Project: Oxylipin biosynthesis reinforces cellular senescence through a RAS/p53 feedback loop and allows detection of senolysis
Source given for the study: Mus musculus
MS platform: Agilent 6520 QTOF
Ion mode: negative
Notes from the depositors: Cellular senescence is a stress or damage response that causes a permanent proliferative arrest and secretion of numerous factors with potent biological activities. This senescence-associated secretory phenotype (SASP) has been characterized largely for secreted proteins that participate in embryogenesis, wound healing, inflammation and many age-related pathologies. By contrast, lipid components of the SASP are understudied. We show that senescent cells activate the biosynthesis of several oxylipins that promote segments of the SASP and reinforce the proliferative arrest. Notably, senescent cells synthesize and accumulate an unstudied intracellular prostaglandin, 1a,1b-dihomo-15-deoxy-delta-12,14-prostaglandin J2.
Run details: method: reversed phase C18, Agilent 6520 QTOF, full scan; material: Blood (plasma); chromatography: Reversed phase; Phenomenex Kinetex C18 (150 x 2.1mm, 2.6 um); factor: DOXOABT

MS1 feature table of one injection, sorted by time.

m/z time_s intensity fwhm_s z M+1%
1031.833 1933 1.6e3 13 - -
669.586 1933 1.3e3 9 - -
693.605 1934 3.2e3 6 - -
819.672 1934 3.0e3 26 - -
991.807 1934 2.9e3 35 - -
889.724 1934 2.9e3 18 - -
826.628 1934 2.6e3 46 - -
1019.810 1934 2.4e3 55 - -
977.770 1934 2.3e3 10 - -
1001.806 1934 2.0e3 29 - -
1091.844 1934 1.9e3 12 - -
1031.802 1934 1.8e3 18 - -
1131.872 1934 1.8e3 15 - -
892.745 1934 1.8e3 6 - -
498.917 1934 1.7e3 13 - -
855.617 1934 1.6e3 18 - -
1046.836 1934 1.6e3 9 - -
1025.780 1934 1.5e3 10 - -
579.514 1935 2.8e3 8 - -
157.050 1935 2.0e3 9 - -
876.744 1935 1.8e3 30 - -
849.707 1935 1.8e3 30 - -
909.727 1935 1.7e3 11 - -
760.676 1935 1.6e3 42 - -
953.785 1935 1.2e3 7 - -
664.617 1936 2.5e3 24 - -
845.728 1936 2.1e3 27 - -
181.156 1936 2.1e3 15 - -
715.609 1936 2.1e3 24 - -
578.544 1936 1.9e3 34 - -
517.368 1936 1.7e3 30 - -
396.387 1936 1.6e3 6 - -
1121.874 1936 1.5e3 6 - -
993.820 1936 1.2e3 18 - -
905.716 1937 3.3e3 57 - -
793.660 1937 2.9e3 9 - -
437.424 1937 2.8e3 9 - -
906.753 1937 2.2e3 5 - -
692.337 1937 2.1e3 73 - -
909.704 1937 2.1e3 27 - -
1021.813 1937 2.0e3 21 1 70
948.779 1937 1.9e3 18 - -
1017.795 1937 1.9e3 22 - -
1059.826 1937 1.8e3 27 - -
231.124 1937 1.7e3 18 - -
1089.864 1937 1.7e3 12 - -
1006.796 1937 1.6e3 24 - -
967.738 1937 1.3e3 9 - -
649.595 1938 3.2e3 6 - -
325.238 1938 2.5e3 11 - -
223.028 1938 2.4e3 31 - -
645.580 1938 2.3e3 17 - -
167.071 1938 2.3e3 59 - -
935.754 1938 2.1e3 8 - -
933.762 1938 2.0e3 42 - -
772.656 1938 1.9e3 64 - -
878.744 1938 1.7e3 13 - -
874.735 1938 1.5e3 21 - -
871.723 1938 1.2e3 11 - -
133.054 1939 2.2e3 61 - -
225.122 1939 1.4e3 9 - -
907.724 1940 3.3e3 24 - -
533.393 1940 3.2e3 7 - -
793.673 1940 3.1e3 61 - -
749.632 1940 2.9e3 4 - -
921.726 1940 2.7e3 9 - -
649.572 1940 2.4e3 12 - -
851.665 1940 2.3e3 10 - -
735.603 1940 2.3e3 6 - -
733.645 1940 2.2e3 13 - -
837.665 1940 2.2e3 9 - -
415.218 1940 2.1e3 18 - -
951.746 1940 1.9e3 27 - -
839.608 1940 1.7e3 15 - -
752.341 1940 1.7e3 15 - -
1135.883 1940 1.7e3 22 - -
976.782 1940 1.5e3 11 - -
1029.824 1940 1.4e3 6 - -
679.601 1941 2.5e3 24 - -
523.411 1941 1.5e3 17 - -
1023.807 1941 1.3e3 38 - -
662.611 1942 3.2e3 93 - -
183.066 1942 2.3e3 13 - -
521.475 1942 2.2e3 34 - -
529.451 1942 1.8e3 21 - -
109.029 1942 1.5e3 64 - -
481.401 1942 1.4e3 6 - -
488.394 1943 3.3e3 24 - -
779.649 1943 3.1e3 12 - -
807.664 1943 3.0e3 7 - -
893.739 1943 2.9e3 15 - -
1091.865 1943 1.9e3 13 - -
848.710 1943 1.9e3 14 - -
1047.833 1943 1.7e3 12 - -
1045.834 1943 1.7e3 15 - -
978.776 1943 1.7e3 11 - -
1145.887 1943 1.6e3 18 - -
1137.876 1943 1.3e3 9 - -
1101.857 1943 1.3e3 11 - -
1032.810 1943 1.3e3 19 - -
